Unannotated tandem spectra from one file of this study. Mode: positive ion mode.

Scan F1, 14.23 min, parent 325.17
#Mass, relative abundance
163.029, 26
191.094, 12
209.256, 17
225.092, 11
237.224, 11
251.136, 17
252.180, 13
253.119, 16
261.179, 15
265.274, 11
269.340, 11
289.357, 35
306.221, 28
307.221, 100

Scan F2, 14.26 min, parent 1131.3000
#Mass, relative abundance
807.257, 18
969.330, 20
970.371, 15
1013.330, 14
1057.621, 20
1070.527, 15
1071.366, 100
1072.430, 64
1085.022, 18
1086.266, 20
1088.151, 19
1111.727, 27
1112.492, 38
1113.443, 36

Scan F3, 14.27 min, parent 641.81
#Mass, relative abundance
461.284, 29
479.272, 16
481.216, 22
527.260, 24
569.174, 20
581.177, 40
594.936, 20
596.290, 26
597.282, 27
598.161, 23
622.315, 34
623.292, 100
624.233, 78
625.191, 34

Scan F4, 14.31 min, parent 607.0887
#Mass, relative abundance
265.074, 19
282.930, 41
427.091, 21
445.108, 42
487.121, 29
517.143, 23
546.003, 24
547.183, 50
561.204, 14
562.353, 15
563.418, 18
588.128, 33
589.137, 100
590.329, 27

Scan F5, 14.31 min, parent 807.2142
#Mass, relative abundance
483.097, 19
722.816, 24
723.835, 21
733.070, 19
733.984, 20
747.195, 42
748.271, 27
761.346, 23
763.519, 27
764.333, 32
778.325, 19
787.960, 26
789.177, 100
790.282, 91

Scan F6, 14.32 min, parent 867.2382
#Mass, relative abundance
527.228, 11
545.262, 12
689.240, 18
706.510, 12
707.298, 51
708.282, 19
809.262, 100
810.258, 48
825.523, 13
826.496, 15
851.416, 46
852.378, 57
853.298, 25
854.141, 11

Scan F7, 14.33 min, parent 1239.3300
#Mass, relative abundance
734.267, 26
735.230, 60
896.492, 63
897.315, 83
915.228, 57
917.356, 27
1058.530, 71
1059.328, 100
1076.279, 29
1118.177, 34
1178.206, 33
1193.823, 35
1219.656, 56
1220.525, 61

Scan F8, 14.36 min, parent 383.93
#Mass, relative abundance
365.217, 11
365.961, 100
367.042, 20

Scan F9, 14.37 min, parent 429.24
#Mass, relative abundance
231.097, 32
249.159, 39
266.162, 19
267.066, 31
308.280, 16
309.134, 24
339.206, 34
368.131, 30
369.117, 61
381.924, 20
383.963, 31
385.117, 19
410.129, 64
411.096, 100

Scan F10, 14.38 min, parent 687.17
#Mass, relative abundance
507.236, 20
509.321, 22
525.249, 52
626.176, 18
627.286, 40
628.221, 17
640.155, 29
641.095, 41
642.137, 40
643.290, 31
644.269, 28
668.233, 79
669.231, 100
670.225, 72

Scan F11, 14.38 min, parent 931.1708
#Mass, relative abundance
445.256, 29
589.181, 20
607.222, 100
750.146, 30
751.195, 64
769.247, 19
771.184, 29
856.072, 14
871.171, 19
885.353, 27
886.611, 20
911.599, 56
912.469, 39
913.280, 40

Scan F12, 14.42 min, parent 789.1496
#Mass, relative abundance
661.221, 19
699.182, 13
705.089, 27
706.024, 15
714.129, 16
716.101, 16
741.991, 14
743.058, 38
744.292, 25
745.269, 52
746.245, 20
769.979, 21
771.066, 100
772.043, 82

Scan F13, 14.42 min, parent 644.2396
#Mass, relative abundance
481.281, 22
555.199, 19
559.042, 49
575.032, 23
583.151, 19
585.220, 24
597.036, 41
599.163, 48
600.241, 33
601.288, 39
614.304, 18
625.267, 100
626.224, 98
627.271, 78

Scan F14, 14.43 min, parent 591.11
#Mass, relative abundance
267.203, 25
383.963, 17
429.238, 26
471.126, 22
501.186, 18
530.046, 16
531.144, 38
544.122, 11
545.132, 12
546.179, 14
547.309, 16
572.387, 65
573.163, 100
574.210, 31

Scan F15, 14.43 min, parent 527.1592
#Mass, relative abundance
212.788, 11
347.238, 12
363.262, 32
396.426, 12
455.966, 12
464.104, 13
465.271, 12
479.165, 10
480.214, 23
481.261, 14
495.258, 10
506.121, 100
507.252, 77
508.063, 41

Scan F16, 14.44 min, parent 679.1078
#Mass, relative abundance
550.175, 33
551.170, 79
559.420, 15
588.106, 32
589.166, 88
594.048, 17
595.180, 16
632.247, 15
633.109, 26
634.211, 39
635.297, 38
660.113, 100
661.228, 89
662.179, 38

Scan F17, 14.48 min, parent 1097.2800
#Mass, relative abundance
772.518, 25
916.334, 22
996.315, 20
1012.069, 21
1028.558, 20
1051.814, 37
1052.947, 38
1053.976, 36
1055.047, 20
1060.144, 21
1066.298, 24
1078.007, 100
1079.136, 89
1080.104, 59

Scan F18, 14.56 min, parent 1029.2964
#Mass, relative abundance
847.188, 15
865.350, 15
966.522, 19
967.231, 54
981.510, 16
982.443, 24
983.401, 16
991.160, 14
995.471, 16
996.350, 13
997.328, 14
1007.656, 46
1008.370, 51
1009.341, 100

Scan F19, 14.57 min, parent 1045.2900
#Mass, relative abundance
867.228, 7
882.238, 5
883.304, 7
924.350, 7
925.366, 4
985.277, 9
1000.339, 11
1001.463, 8
1014.262, 5
1026.463, 28
1027.341, 100
1028.385, 18

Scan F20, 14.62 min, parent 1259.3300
#Mass, relative abundance
1029.304, 21
1077.128, 21
1157.233, 19
1199.206, 25
1211.812, 20
1213.170, 33
1214.075, 24
1214.929, 18
1221.918, 18
1223.628, 20
1229.352, 20
1239.586, 38
1240.623, 100
1241.822, 80

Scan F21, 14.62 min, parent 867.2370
#Mass, relative abundance
703.217, 17
736.887, 17
746.039, 15
775.339, 16
780.841, 15
790.770, 19
806.398, 18
820.026, 45
821.413, 22
828.070, 17
845.750, 100
846.614, 86
847.612, 46
848.529, 18

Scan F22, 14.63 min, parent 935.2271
#Mass, relative abundance
609.283, 22
748.526, 10
753.197, 13
771.112, 11
819.930, 10
873.341, 12
888.890, 12
889.519, 16
891.257, 15
903.647, 11
915.756, 100
916.716, 44
917.680, 41
918.805, 24

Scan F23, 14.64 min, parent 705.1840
#Mass, relative abundance
581.394, 17
589.306, 21
619.258, 26
647.523, 22
648.390, 28
649.291, 17
662.043, 20
663.099, 42
664.191, 37
665.290, 27
689.405, 43
690.293, 96
691.249, 100
692.258, 42

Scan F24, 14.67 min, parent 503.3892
#Mass, relative abundance
375.305, 7
390.282, 7
412.289, 10
413.181, 10
427.285, 7
431.313, 7
443.194, 10
445.370, 11
457.386, 17
458.368, 12
459.358, 16
484.323, 50
485.381, 100
486.331, 51

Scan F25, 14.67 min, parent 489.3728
#Mass, relative abundance
387.939, 9
429.212, 8
431.435, 12
442.166, 9
443.188, 15
444.196, 12
445.163, 14
446.251, 12
459.363, 11
460.281, 8
469.739, 8
470.381, 57
471.364, 100
472.312, 47

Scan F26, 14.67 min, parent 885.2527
#Mass, relative abundance
543.314, 23
735.286, 16
757.293, 14
825.225, 16
838.539, 15
839.599, 13
840.503, 12
841.651, 34
842.567, 19
865.954, 66
866.657, 21
867.492, 100
868.420, 37
869.158, 23

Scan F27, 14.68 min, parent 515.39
#Mass, relative abundance
167.067, 7
386.152, 8
387.172, 7
388.054, 7
415.116, 9
426.152, 11
468.139, 12
469.155, 11
470.191, 12
471.309, 12
472.203, 8
496.427, 50
497.359, 100
498.488, 42

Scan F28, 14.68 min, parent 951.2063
#Mass, relative abundance
625.237, 9
787.115, 6
821.527, 7
834.266, 6
850.229, 8
851.512, 9
888.358, 8
890.280, 9
905.675, 27
906.612, 15
913.879, 8
920.799, 6
931.919, 100
933.242, 51

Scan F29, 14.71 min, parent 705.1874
#Mass, relative abundance
363.186, 14
381.346, 20
525.227, 39
543.145, 66
584.180, 14
605.322, 12
645.154, 57
646.319, 22
660.375, 31
661.124, 15
685.611, 26
686.524, 59
687.392, 100
688.391, 22

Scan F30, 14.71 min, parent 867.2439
#Mass, relative abundance
525.306, 12
543.301, 18
687.202, 23
688.295, 8
705.283, 71
706.288, 20
747.406, 6
807.260, 100
808.206, 24
821.265, 6
847.725, 7
848.698, 11
849.448, 21
850.314, 10

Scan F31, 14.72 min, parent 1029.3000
#Mass, relative abundance
705.233, 25
706.182, 5
849.234, 15
850.406, 5
867.310, 60
868.398, 17
909.486, 7
969.271, 100
970.327, 43
1010.227, 4
1011.428, 22

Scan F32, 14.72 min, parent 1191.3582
#Mass, relative abundance
590.941, 22
625.111, 27
675.794, 18
849.406, 14
867.531, 41
1011.619, 23
1019.760, 26
1029.324, 79
1071.219, 26
1077.733, 24
1131.397, 100
1149.776, 15
1172.750, 23
1173.703, 23

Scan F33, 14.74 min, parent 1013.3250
#Mass, relative abundance
347.329, 10
509.258, 37
527.296, 25
671.316, 44
672.306, 11
689.335, 66
690.398, 14
833.359, 51
834.407, 15
851.300, 89
852.341, 27
893.345, 12
953.299, 100
954.328, 38

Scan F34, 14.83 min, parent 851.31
#Mass, relative abundance
347.311, 23
365.181, 9
509.234, 54
510.208, 9
527.264, 63
528.254, 13
629.283, 10
671.278, 69
672.300, 19
689.292, 100
690.303, 25
791.264, 85
792.385, 28
833.389, 10

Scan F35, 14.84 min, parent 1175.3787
#Mass, relative abundance
509.213, 22
671.282, 33
689.274, 31
833.391, 37
834.360, 10
851.340, 64
852.323, 16
995.363, 42
996.380, 15
1013.364, 73
1014.342, 29
1055.411, 13
1115.385, 100
1116.400, 38

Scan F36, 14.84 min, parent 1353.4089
#Mass, relative abundance
849.435, 6
867.346, 14
1011.258, 11
1029.361, 35
1030.316, 11
1173.326, 21
1174.367, 8
1191.359, 55
1192.372, 22
1233.331, 15
1234.464, 6
1293.308, 100
1294.347, 42
1335.416, 7

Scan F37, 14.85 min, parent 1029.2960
#Mass, relative abundance
688.289, 6
705.301, 8
706.253, 19
850.313, 18
867.343, 12
868.303, 54
869.297, 22
910.357, 6
969.376, 11
970.271, 100
971.309, 56
972.224, 18
1012.292, 12
1013.299, 12

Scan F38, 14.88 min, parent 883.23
#Mass, relative abundance
721.430, 12
793.266, 12
797.946, 10
821.854, 13
823.188, 19
836.011, 21
837.537, 15
838.444, 20
839.351, 16
846.285, 13
863.644, 58
864.602, 94
865.439, 100
866.428, 33

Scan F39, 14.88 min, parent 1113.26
#Mass, relative abundance
475.388, 35
533.548, 43
567.243, 40
643.290, 38
787.522, 31
856.711, 29
860.693, 100
981.617, 44
1039.872, 36
1049.972, 64
1068.547, 82
1093.485, 67
1094.189, 82
1095.128, 39

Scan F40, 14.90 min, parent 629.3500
#Mass, relative abundance
415.458, 13
502.047, 21
525.061, 25
531.432, 16
540.758, 15
542.499, 15
545.916, 12
568.345, 21
569.732, 49
583.278, 14
610.367, 98
611.469, 100
612.387, 26
619.581, 31

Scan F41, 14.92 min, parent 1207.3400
#Mass, relative abundance
865.366, 5
867.332, 8
1027.342, 5
1029.298, 9
1129.348, 4
1146.354, 6
1147.413, 16
1161.341, 7
1162.365, 8
1176.458, 6
1187.914, 28
1188.712, 11
1189.331, 100
1190.258, 11

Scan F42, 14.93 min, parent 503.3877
#Mass, relative abundance
345.277, 8
410.134, 16
411.080, 49
440.140, 8
441.177, 17
442.298, 10
455.193, 13
456.171, 12
457.282, 26
458.208, 8
471.252, 10
482.356, 74
483.342, 100
484.332, 25

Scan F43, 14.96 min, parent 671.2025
#Mass, relative abundance
347.130, 29
348.245, 19
509.246, 39
510.296, 100
511.211, 30
612.365, 10
626.140, 14
627.180, 16
628.168, 16
629.239, 15
630.256, 10
654.299, 46
655.241, 55
656.229, 38

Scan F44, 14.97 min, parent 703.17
#Mass, relative abundance
258.192, 16
298.996, 29
361.071, 29
529.325, 25
577.269, 18
585.749, 24
659.335, 27
663.423, 16
667.695, 25
683.511, 29
684.394, 92
685.396, 100
686.247, 70
687.463, 17

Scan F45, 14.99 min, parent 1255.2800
#Mass, relative abundance
367.020, 44
529.408, 33
539.312, 26
665.804, 20
793.412, 88
912.294, 33
913.361, 58
955.219, 21
1075.145, 100
1076.236, 57
1118.450, 42
1124.276, 20
1220.103, 25
1236.872, 39

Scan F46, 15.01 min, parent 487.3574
#Mass, relative abundance
325.279, 11
368.736, 14
370.041, 18
390.143, 10
404.131, 9
427.122, 18
428.299, 12
442.667, 15
443.358, 13
444.162, 21
445.260, 9
468.413, 49
469.285, 100
470.415, 79

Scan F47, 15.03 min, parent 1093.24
#Mass, relative abundance
445.250, 20
607.322, 49
751.371, 17
769.220, 94
770.307, 17
771.367, 17
912.135, 38
913.323, 46
933.494, 37
1032.263, 27
1048.131, 20
1074.032, 100
1075.040, 19
1075.793, 35

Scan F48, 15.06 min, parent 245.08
#Mass, relative abundance
139.071, 11
146.129, 26
171.192, 17
177.201, 6
185.220, 21
187.220, 6
201.048, 10
202.168, 7
216.185, 7
217.241, 12
226.063, 24
227.197, 55
228.141, 8
229.236, 100

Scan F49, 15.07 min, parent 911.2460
#Mass, relative abundance
747.771, 16
782.966, 17
826.818, 23
835.776, 22
850.047, 20
865.584, 37
866.474, 15
867.778, 21
868.574, 20
875.732, 19
891.593, 100
892.437, 82
893.282, 94
894.475, 53

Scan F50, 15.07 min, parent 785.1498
#Mass, relative abundance
299.098, 12
461.082, 61
577.155, 26
593.091, 15
625.152, 36
700.733, 12
739.972, 24
740.681, 19
742.312, 20
748.160, 12
765.974, 100
767.074, 42
767.971, 13
768.633, 16

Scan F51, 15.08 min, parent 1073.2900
#Mass, relative abundance
988.879, 31
999.711, 20
1013.249, 21
1014.286, 18
1025.913, 22
1026.934, 27
1028.117, 28
1029.633, 18
1036.207, 23
1037.246, 59
1054.028, 61
1054.808, 46
1055.489, 100
1056.398, 17

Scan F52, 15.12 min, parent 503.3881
#Mass, relative abundance
336.395, 11
337.066, 11
409.206, 12
414.739, 14
427.039, 11
431.075, 15
438.031, 11
439.151, 19
454.338, 14
455.222, 26
480.391, 67
481.328, 100
482.274, 23
498.799, 10

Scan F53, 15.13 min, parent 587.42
#Mass, relative abundance
503.107, 10
518.944, 9
526.144, 10
527.330, 16
529.602, 12
540.992, 14
542.033, 23
543.195, 16
544.144, 9
556.260, 9
557.259, 10
568.320, 75
569.370, 100
570.306, 19

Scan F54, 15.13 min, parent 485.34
#Mass, relative abundance
322.305, 14
386.177, 8
394.324, 14
395.174, 11
410.946, 12
416.076, 9
424.104, 13
425.171, 13
440.247, 20
441.228, 16
442.148, 14
466.357, 82
467.303, 100
468.348, 27

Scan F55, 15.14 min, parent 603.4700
#Mass, relative abundance
367.819, 8
528.980, 11
530.092, 15
542.310, 9
544.069, 10
545.120, 8
558.132, 17
558.823, 13
559.561, 9
572.226, 16
573.330, 8
584.396, 92
585.337, 100
586.316, 15

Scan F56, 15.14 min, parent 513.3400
#Mass, relative abundance
425.833, 10
427.348, 9
429.119, 11
436.970, 9
439.106, 9
440.096, 9
445.159, 11
467.148, 13
468.235, 10
469.347, 16
470.193, 10
494.154, 49
495.315, 100
496.242, 37

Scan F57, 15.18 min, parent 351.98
#Mass, relative abundance
234.905, 9
257.051, 10
257.986, 9
267.128, 11
273.094, 8
275.045, 10
290.736, 9
305.098, 7
306.265, 6
307.211, 25
321.239, 5
333.165, 39
334.049, 100
335.128, 6

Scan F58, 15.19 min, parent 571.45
#Mass, relative abundance
486.121, 6
486.916, 9
501.773, 6
502.963, 8
510.237, 8
511.102, 8
512.161, 8
524.874, 10
525.729, 9
526.450, 11
527.308, 11
552.272, 68
553.274, 100
554.386, 14

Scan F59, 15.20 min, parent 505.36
#Mass, relative abundance
408.060, 18
421.027, 27
421.956, 31
430.977, 19
431.971, 20
436.970, 28
444.291, 20
460.150, 26
461.186, 25
462.154, 29
476.211, 20
486.127, 45
487.144, 100
488.265, 91

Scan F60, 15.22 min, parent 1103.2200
#Mass, relative abundance
720.538, 13
934.384, 17
1017.452, 19
1018.388, 60
1019.496, 47
1026.726, 14
1028.924, 34
1029.702, 23
1056.742, 31
1057.863, 15
1059.687, 21
1083.788, 100
1084.929, 51
1085.874, 20

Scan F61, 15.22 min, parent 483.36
#Mass, relative abundance
399.082, 19
400.097, 15
409.826, 23
414.338, 14
415.152, 13
423.117, 15
426.229, 11
437.009, 20
438.294, 20
439.175, 26
440.087, 16
464.260, 72
465.280, 100
466.208, 57

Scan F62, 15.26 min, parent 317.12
#Mass, relative abundance
224.106, 13
228.001, 9
230.099, 8
231.972, 20
233.065, 15
243.964, 12
245.076, 11
248.051, 48
255.181, 10
256.250, 12
272.007, 16
272.973, 12
298.082, 100
299.113, 48

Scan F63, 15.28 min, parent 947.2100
#Mass, relative abundance
623.292, 70
787.291, 24
861.776, 27
862.706, 24
863.884, 16
871.596, 47
872.882, 16
899.783, 26
901.554, 43
902.602, 33
927.740, 100
928.601, 65
929.487, 21
930.404, 16

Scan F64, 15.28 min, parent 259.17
#Mass, relative abundance
114.980, 15
122.954, 14
140.103, 100
141.147, 57
190.059, 12
191.031, 42
196.859, 7
199.247, 15
203.082, 5
214.161, 30
215.121, 35
218.983, 5
241.163, 34
244.082, 5

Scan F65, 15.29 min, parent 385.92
#Mass, relative abundance
223.143, 7
295.033, 5
325.080, 9
338.876, 4
340.983, 5
366.923, 75
367.980, 100
369.109, 9

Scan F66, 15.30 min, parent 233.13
#Mass, relative abundance
94.945, 9
97.061, 78
118.128, 63
120.026, 15
121.048, 20
123.025, 7
130.997, 6
165.048, 100
172.209, 6
177.058, 7
189.128, 14
191.035, 6
196.983, 6
215.234, 56

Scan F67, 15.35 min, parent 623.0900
#Mass, relative abundance
299.080, 29
538.052, 23
538.949, 26
548.155, 17
549.233, 16
550.268, 12
563.310, 12
576.300, 16
577.205, 23
578.320, 34
579.357, 25
603.694, 26
604.495, 86
605.436, 100

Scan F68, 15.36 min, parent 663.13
#Mass, relative abundance
534.357, 18
535.257, 17
551.204, 24
572.275, 17
573.354, 30
577.797, 27
587.989, 23
617.737, 23
618.398, 38
619.415, 24
632.243, 22
643.551, 42
644.334, 85
645.575, 100

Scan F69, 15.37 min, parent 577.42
#Mass, relative abundance
445.208, 11
487.055, 13
493.097, 30
494.045, 15
503.250, 10
509.126, 13
517.186, 15
531.185, 24
532.198, 18
533.278, 19
534.189, 11
558.487, 53
559.313, 100
560.190, 37

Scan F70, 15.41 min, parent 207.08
#Mass, relative abundance
123.084, 100
149.137, 8
189.206, 14
190.022, 6

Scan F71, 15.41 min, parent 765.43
#Mass, relative abundance
575.091, 16
635.216, 14
674.463, 15
680.778, 18
681.829, 24
691.200, 37
692.125, 21
697.548, 16
719.968, 19
722.201, 20
734.448, 21
746.391, 61
747.460, 100
748.442, 35

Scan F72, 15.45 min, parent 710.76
#Mass, relative abundance
625.177, 30
625.966, 43
626.989, 34
635.079, 28
637.073, 28
649.302, 32
651.238, 26
663.993, 42
665.082, 52
666.328, 33
691.302, 100
692.277, 77
693.235, 80
694.095, 26

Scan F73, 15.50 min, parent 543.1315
#Mass, relative abundance
363.089, 12
381.185, 30
413.313, 11
482.195, 14
483.216, 45
496.217, 12
497.195, 20
498.213, 20
499.226, 26
500.215, 13
523.709, 30
524.466, 65
525.330, 100
526.165, 36

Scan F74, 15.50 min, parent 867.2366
#Mass, relative abundance
705.209, 13
706.217, 36
707.284, 22
784.098, 15
807.538, 14
808.229, 100
809.192, 48
810.213, 23
822.640, 19
823.797, 15
849.714, 33
850.664, 51
851.638, 32
852.513, 13

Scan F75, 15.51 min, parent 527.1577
#Mass, relative abundance
347.150, 80
348.209, 10
365.221, 100
366.274, 12
467.191, 78
468.226, 14
508.175, 7
509.291, 33
510.277, 8

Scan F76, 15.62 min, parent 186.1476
#Mass, relative abundance
139.114, 8
167.099, 29
169.190, 100

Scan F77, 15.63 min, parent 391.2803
#Mass, relative abundance
149.148, 100
167.092, 20
260.771, 23
279.015, 30

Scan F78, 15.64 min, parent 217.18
#Mass, relative abundance
105.055, 15
129.162, 40
133.088, 6
143.135, 21
147.006, 61
155.177, 54
159.132, 12
160.053, 14
171.130, 9
173.224, 34
175.202, 18
189.182, 10
199.177, 100
200.195, 9

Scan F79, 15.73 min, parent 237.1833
#Mass, relative abundance
95.111, 4
145.176, 13
159.138, 12
161.210, 24
201.172, 100
219.119, 65

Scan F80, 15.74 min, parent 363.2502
#Mass, relative abundance
149.146, 13
238.197, 12
246.053, 21
247.040, 32
250.176, 20
302.166, 23
303.269, 17
305.239, 13
318.357, 21
320.142, 19
334.374, 36
344.217, 100
345.201, 60
346.245, 79

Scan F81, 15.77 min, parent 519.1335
#Mass, relative abundance
281.113, 100
298.960, 12
503.043, 63

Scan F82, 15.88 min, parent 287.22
#Mass, relative abundance
196.232, 18
226.174, 15
227.281, 16
228.080, 22
229.170, 17
242.190, 16
244.233, 22
252.241, 16
258.255, 21
260.253, 16
268.287, 100
269.182, 82
270.301, 43
271.214, 28

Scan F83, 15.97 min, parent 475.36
#Mass, relative abundance
313.229, 7
362.757, 6
385.307, 8
413.921, 8
416.289, 7
417.394, 6
429.427, 10
430.304, 7
432.112, 8
432.811, 6
445.386, 11
456.426, 100
457.446, 75
458.370, 18

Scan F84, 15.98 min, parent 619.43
#Mass, relative abundance
462.261, 11
558.474, 14
559.335, 15
573.297, 16
574.291, 25
575.286, 35
576.283, 13
588.314, 17
589.472, 15
590.521, 10
599.780, 10
600.448, 80
601.466, 100
602.372, 31

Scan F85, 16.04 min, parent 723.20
#Mass, relative abundance
591.175, 19
595.253, 17
632.110, 17
633.171, 26
662.384, 17
663.298, 20
676.051, 20
677.115, 20
678.177, 21
679.294, 41
680.345, 20
704.151, 63
705.249, 100
706.234, 45

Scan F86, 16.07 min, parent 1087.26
#Mass, relative abundance
924.281, 76
931.242, 56
996.148, 56
1004.817, 64
1013.201, 100
1014.213, 46
1042.038, 33
1051.123, 33
1056.052, 91
1057.485, 34
1067.727, 93
1068.362, 45
1069.111, 84
1070.085, 35

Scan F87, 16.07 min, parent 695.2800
#Mass, relative abundance
566.136, 15
574.098, 10
580.322, 13
609.877, 13
620.239, 18
634.236, 20
647.731, 10
650.177, 46
651.276, 16
664.314, 19
675.501, 15
676.242, 100
677.268, 77
678.446, 20

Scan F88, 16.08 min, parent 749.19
#Mass, relative abundance
602.325, 8
619.288, 10
620.222, 8
633.147, 8
674.305, 8
690.173, 8
703.567, 14
704.417, 27
705.332, 13
706.378, 9
718.242, 16
729.662, 14
730.352, 100
731.412, 85

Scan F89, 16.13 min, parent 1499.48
#Mass, relative abundance
671.258, 17
833.311, 28
851.338, 26
995.368, 32
1013.409, 47
1157.337, 35
1175.481, 71
1176.486, 24
1319.425, 36
1320.529, 19
1337.482, 84
1338.464, 38
1439.389, 100
1440.433, 54

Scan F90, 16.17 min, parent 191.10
#Mass, relative abundance
70.036, 29
122.006, 12
123.069, 36
131.117, 84
135.120, 34
137.067, 25
150.086, 21
159.829, 30
162.122, 13
168.035, 21
172.058, 100
173.153, 72
175.099, 37
185.161, 12

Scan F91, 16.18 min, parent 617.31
#Mass, relative abundance
527.179, 14
543.110, 16
556.327, 12
557.270, 11
571.331, 11
572.305, 25
573.250, 24
574.335, 13
586.201, 10
587.276, 13
597.748, 11
598.349, 69
599.345, 100
600.337, 26

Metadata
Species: Bacillus
Mass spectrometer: LTQ FT
Preparation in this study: Bacterial colonies on agar sampled directly by nanospray desorption electrospray ionisation (nanoDESI) MS/MS on an LTQ FT instrument.
This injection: material: bacterial colony; method: nanoDESI LTQ FT
Project: MS/MS networking guided analysis of molecule and gene cluster families - Figure 1
Repository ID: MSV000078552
